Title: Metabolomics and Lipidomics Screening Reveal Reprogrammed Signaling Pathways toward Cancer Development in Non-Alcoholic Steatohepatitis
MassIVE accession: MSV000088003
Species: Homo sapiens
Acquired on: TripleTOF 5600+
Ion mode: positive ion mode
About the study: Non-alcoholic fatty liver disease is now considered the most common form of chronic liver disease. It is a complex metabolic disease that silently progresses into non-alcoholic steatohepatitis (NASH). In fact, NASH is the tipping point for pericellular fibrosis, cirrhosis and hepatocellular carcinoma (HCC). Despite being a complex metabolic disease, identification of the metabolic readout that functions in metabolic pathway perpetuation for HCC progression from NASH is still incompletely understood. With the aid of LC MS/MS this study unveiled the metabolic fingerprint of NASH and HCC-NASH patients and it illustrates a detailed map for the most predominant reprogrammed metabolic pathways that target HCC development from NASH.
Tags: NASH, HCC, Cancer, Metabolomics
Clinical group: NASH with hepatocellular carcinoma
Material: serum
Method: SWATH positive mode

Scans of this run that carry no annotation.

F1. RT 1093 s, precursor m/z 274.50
57.069 44
67.053 33
81.069 32
121.027 55
149.022 999
150.025 131
186.221 37
191.085 82
205.085 80
253.217 57
256.297 94
270.277 41
270.315 32

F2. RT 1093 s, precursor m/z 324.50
95.084 143
112.894 183
119.084 130
135.116 131
147.079 724
199.169 138
212.240 130
221.116 130
245.231 153
263.237 131
277.214 177
279.231 400
280.231 135
281.244 265
282.253 125
291.237 138
295.225 165
303.240 134
304.298 999
305.215 126
305.300 189
307.244 156
309.198 405
311.250 124
316.285 239
317.117 167
317.286 133
321.242 195

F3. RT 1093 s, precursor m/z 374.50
129.059 242
147.074 281
149.024 999
163.081 237
167.034 225
257.074 229
267.000 234
279.237 459
303.236 255
319.237 274
321.244 576
323.262 215
335.262 247
336.328 234
339.297 235
351.199 319
351.246 231
354.245 445
355.074 437
355.266 416
361.246 301
363.251 434
365.147 266
365.217 310
366.299 244
367.230 319
371.208 216
371.329 230

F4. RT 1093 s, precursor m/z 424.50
85.027 128
112.897 106
133.087 208
177.115 130
185.122 136
279.232 999
280.235 203
345.276 111
373.274 118
377.297 125
391.290 147
395.299 152
401.207 104
401.332 158
403.269 158
407.286 244
407.332 412
408.281 121
409.210 114
409.291 128
410.301 274
411.302 249
412.339 222
413.296 291
416.295 113
417.299 113
419.319 149
421.249 218

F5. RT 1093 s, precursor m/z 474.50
86.096 168
104.107 778
124.999 323
133.086 227
181.024 258
184.073 999
195.124 159
240.098 253
279.232 577
339.289 154
341.016 290
363.311 325
401.270 242
429.091 188
429.338 181
445.121 357
446.122 205
447.347 257
451.358 512
452.363 188
461.318 188
462.313 133
465.347 178
467.280 471
467.352 365
468.281 202
468.383 370
469.278 168

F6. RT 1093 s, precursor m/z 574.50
104.108 114
184.074 76
227.200 70
445.293 47
489.321 149
490.325 38
501.242 244
502.243 52
503.239 36
512.412 42
522.358 60
539.386 50
550.336 48
550.633 38
551.347 41
555.335 74
555.406 54
556.413 51
560.314 999
561.315 463
562.313 195
563.209 180
563.321 53
564.210 40
565.203 39
567.141 45
572.378 305
572.437 114

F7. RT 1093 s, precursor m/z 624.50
227.201 357
355.068 451
356.069 160
501.239 128
544.339 145
560.312 436
561.323 178
599.427 115
600.430 244
601.316 128
607.231 717
608.234 133
609.240 278
610.182 731
610.322 365
611.180 527
611.332 140
612.182 298
612.319 141
613.177 127
614.196 142
615.443 148
616.177 999
616.462 500
617.177 528
617.468 157
621.360 527
622.360 269

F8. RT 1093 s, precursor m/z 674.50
133.084 102
227.201 249
341.018 112
429.088 192
518.322 102
560.306 266
614.193 112
616.171 536
617.177 328
618.177 153
627.409 134
651.264 136
651.372 118
651.419 179
652.361 165
653.413 115
654.133 166
657.350 184
660.488 297
661.500 134
662.177 127
665.381 999
666.388 440
667.371 189
668.387 116
669.322 145
671.455 281
672.156 130

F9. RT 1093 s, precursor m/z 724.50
184.073 751
185.074 64
227.201 79
560.307 232
561.312 85
682.473 75
687.459 59
701.390 91
703.575 999
704.311 61
704.572 532
705.494 67
705.580 124
707.420 72
709.147 63
709.418 746
710.411 209
711.305 70
711.420 175
712.447 61
714.461 69
715.368 74
715.480 129
716.405 63
716.497 59
718.537 103
719.435 68
722.439 61

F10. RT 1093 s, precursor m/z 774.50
133.086 146
177.112 132
184.072 326
277.219 133
501.232 135
560.314 421
561.308 103
735.473 107
752.513 999
753.453 744
753.515 794
754.444 338
754.520 224
755.507 195
756.427 129
756.548 333
757.452 123
757.546 228
758.230 234
759.231 244
759.534 166
760.227 133
760.528 115
761.504 119
762.534 105
763.448 263
767.575 187
768.136 129

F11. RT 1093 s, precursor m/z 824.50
133.087 41
184.076 79
518.305 64
520.314 51
560.310 217
561.317 75
800.581 59
802.513 41
803.510 94
804.589 59
806.570 264
807.570 152
808.519 46
808.604 48
810.463 52
811.510 192
812.518 112
813.521 75
814.537 57
817.473 999
818.483 443
819.320 53
819.494 254
820.482 43
820.565 58
821.346 41
821.552 129
824.511 56

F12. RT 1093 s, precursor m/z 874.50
518.306 92
544.338 152
560.310 440
561.327 114
562.325 76
563.318 61
616.163 53
850.497 74
851.786 68
852.542 50
852.791 56
853.590 75
855.518 59
857.426 62
858.554 56
859.491 56
860.768 78
861.494 999
862.505 438
863.497 207
864.495 75
866.484 59
867.507 59
868.558 66
869.200 56
869.529 50
871.571 50
872.439 60

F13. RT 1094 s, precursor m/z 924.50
518.295 144
521.317 116
522.366 126
544.336 247
548.324 157
560.310 999
561.311 324
607.226 111
616.175 192
627.527 107
696.374 145
741.533 100
903.042 110
905.526 668
906.264 116
906.513 154
907.279 129
907.496 122
908.536 147
909.504 135
911.576 148
913.983 111
915.550 99
916.011 124
918.634 148
919.576 105
921.877 110
922.002 143

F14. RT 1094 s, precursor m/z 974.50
501.235 96
518.294 135
520.314 119
522.351 114
544.334 168
548.313 143
560.309 999
561.312 171
562.299 140
616.174 129
914.209 97
952.235 100
952.609 110
953.459 99
954.177 99
954.343 143
958.164 99
959.459 106
959.611 99
961.544 183
964.131 100
964.277 89
964.572 155
965.316 112
966.573 156
967.504 128
968.670 100
972.640 308

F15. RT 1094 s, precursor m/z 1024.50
518.299 238
520.308 141
544.353 128
545.333 105
548.314 167
560.305 999
561.310 231
562.316 169
563.203 107
900.202 113
964.149 132
1001.691 203
1003.712 113
1006.041 120
1006.590 180
1006.772 120
1007.475 113
1009.552 135
1011.497 135
1012.655 105
1016.657 151
1017.379 106
1017.697 174
1019.443 151
1019.560 135
1019.897 182
1021.553 151
1022.592 106

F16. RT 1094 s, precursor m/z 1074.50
518.303 152
548.333 95
560.315 999
561.318 301
562.319 195
563.312 90
1052.569 187
1052.754 172
1053.133 100
1053.981 100
1054.627 109
1054.903 187
1056.538 123
1058.664 115
1060.369 87
1060.544 115
1061.739 87
1062.643 152
1064.679 130
1065.540 188
1065.702 276
1066.573 87
1068.729 102
1069.556 87
1069.654 218
1069.953 101
1071.341 116
1071.559 145

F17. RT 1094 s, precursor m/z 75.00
51.024 46
53.003 122
53.039 103
55.055 57
58.026 39
58.067 60
59.049 999
60.050 56
60.080 80
61.027 140
65.039 109
67.055 31
69.044 240
70.065 97
72.045 49
72.078 65

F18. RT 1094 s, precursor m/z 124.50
55.056 76
58.065 533
59.050 388
59.072 216
60.051 63
65.040 145
72.081 130
73.066 289
77.038 92
79.054 96
80.047 59
81.071 75
91.054 170
93.056 64
94.067 55
100.075 54
105.071 55
106.061 74
107.075 68
108.079 131
109.012 81
109.072 63
117.074 69
118.087 999
119.089 132
120.087 59
121.028 72
122.097 132

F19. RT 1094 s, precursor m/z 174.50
55.053 123
57.070 101
73.065 203
77.037 138
91.054 135
93.065 117
102.092 127
105.072 125
107.049 130
107.083 114
117.054 110
121.025 99
135.043 389
135.097 205
142.071 150
145.069 147
149.023 452
151.112 159
152.060 106
158.099 130
158.154 999
159.158 124
161.096 104
162.111 165
163.038 140
163.121 150
165.069 172
170.099 262

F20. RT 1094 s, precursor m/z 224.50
57.069 179
93.069 140
121.101 168
129.065 246
133.097 163
141.000 153
145.101 203
147.113 150
149.022 999
155.069 206
159.064 362
165.055 260
177.053 171
177.128 157
179.104 272
188.108 139
193.118 206
203.147 221
204.135 314
205.157 723
206.162 170
207.159 150
209.161 136
217.106 303
219.172 215
220.180 366
221.170 225
222.109 171

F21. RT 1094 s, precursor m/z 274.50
57.069 57
67.053 39
81.069 43
95.084 37
121.028 33
149.023 999
150.026 107
186.221 38
191.085 98
201.046 34
205.086 70
206.094 30
239.150 32
251.198 38
253.217 103
256.302 113
259.207 32
263.232 43
267.176 30
269.209 34
270.281 42
270.314 51

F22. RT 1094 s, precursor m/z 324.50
112.895 341
119.087 159
133.093 175
147.080 999
163.075 230
261.210 165
263.236 226
277.213 408
278.216 196
279.230 481
280.234 217
281.245 323
291.235 249
295.230 373
297.246 230
300.348 204
303.238 255
304.230 185
304.298 955
305.307 266
307.225 271
309.213 202
313.239 159
314.347 214
316.286 315
317.111 210
317.286 159
319.222 178

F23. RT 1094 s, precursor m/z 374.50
129.055 194
135.117 257
147.079 329
149.023 999
163.074 556
259.166 248
279.232 291
305.256 204
321.242 444
339.247 278
341.101 229
341.246 221
351.193 281
351.253 257
352.234 257
353.215 208
354.246 195
355.123 258
356.192 188
357.300 367
359.185 203
359.309 279
361.324 216
363.252 369
365.147 307
365.306 256
366.301 192
367.225 347

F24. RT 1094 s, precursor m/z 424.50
85.027 107
133.088 125
149.022 120
151.099 80
177.115 79
185.117 81
221.150 85
279.231 999
280.234 266
373.273 84
381.302 80
385.308 85
391.287 88
395.291 105
400.343 73
404.259 124
405.250 87
405.304 87
407.273 173
407.335 217
408.296 127
409.293 123
409.339 76
410.302 195
411.305 188
412.342 216
413.300 228
421.311 157

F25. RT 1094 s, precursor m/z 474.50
86.097 178
89.062 127
104.108 665
124.999 248
133.087 230
177.114 129
181.026 262
184.074 999
227.199 128
240.102 194
279.234 474
341.016 222
363.315 319
401.266 147
429.093 154
429.336 205
445.118 182
445.330 161
447.348 226
451.356 359
461.295 240
462.299 138
465.353 151
467.274 463
467.359 569
468.286 126
468.384 456
469.273 159

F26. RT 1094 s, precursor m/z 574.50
104.107 119
184.074 89
227.202 84
445.292 44
489.321 212
490.328 44
501.240 276
502.241 60
512.416 75
522.357 55
539.379 39
550.344 51
551.338 45
554.363 37
555.342 55
555.411 38
556.403 74
559.283 31
560.312 999
561.315 430
562.318 210
563.205 163
563.318 57
565.205 41
567.142 58
571.339 39
572.377 549

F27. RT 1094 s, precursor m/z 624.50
221.084 171
227.199 412
355.068 630
356.072 301
357.068 152
489.318 249
544.333 250
560.312 484
561.330 176
600.428 238
601.360 235
605.371 201
607.233 899
608.238 243
609.238 335
610.181 931
610.323 551
611.185 617
611.333 241
612.178 405
613.189 190
614.175 165
616.179 999
616.462 683
617.174 595
617.443 316
621.361 752
622.370 243

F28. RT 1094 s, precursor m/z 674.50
227.202 177
341.021 151
355.069 101
403.123 96
429.093 164
518.311 105
520.324 105
560.324 275
616.178 663
617.183 218
651.265 205
651.387 148
652.424 144
654.140 175
654.446 118
657.362 174
660.487 283
661.489 141
663.404 184
664.462 96
665.394 999
666.396 438
667.395 162
668.391 154
669.406 150
671.450 262
672.389 115
672.471 154

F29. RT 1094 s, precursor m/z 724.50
184.074 672
227.203 60
518.304 53
560.314 174
561.313 72
587.228 73
682.456 83
700.515 57
701.376 64
701.521 53
703.574 999
704.572 481
705.414 53
705.582 136
706.575 66
707.447 70
708.436 80
709.413 510
710.420 241
710.487 60
711.418 161
714.455 60
715.483 154
716.489 87
717.389 70
717.582 62
718.564 65
720.554 52

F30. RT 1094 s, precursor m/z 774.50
133.088 79
184.074 128
277.220 68
501.223 52
560.309 192
561.318 57
562.317 54
735.496 134
736.493 61
752.516 999
753.488 766
754.447 171
754.521 166
755.446 115
756.560 164
758.224 118
759.224 108
759.523 87
760.226 90
761.217 88
761.471 53
764.495 72
767.110 49
768.492 53
768.691 69
769.548 58
770.487 60
772.515 49
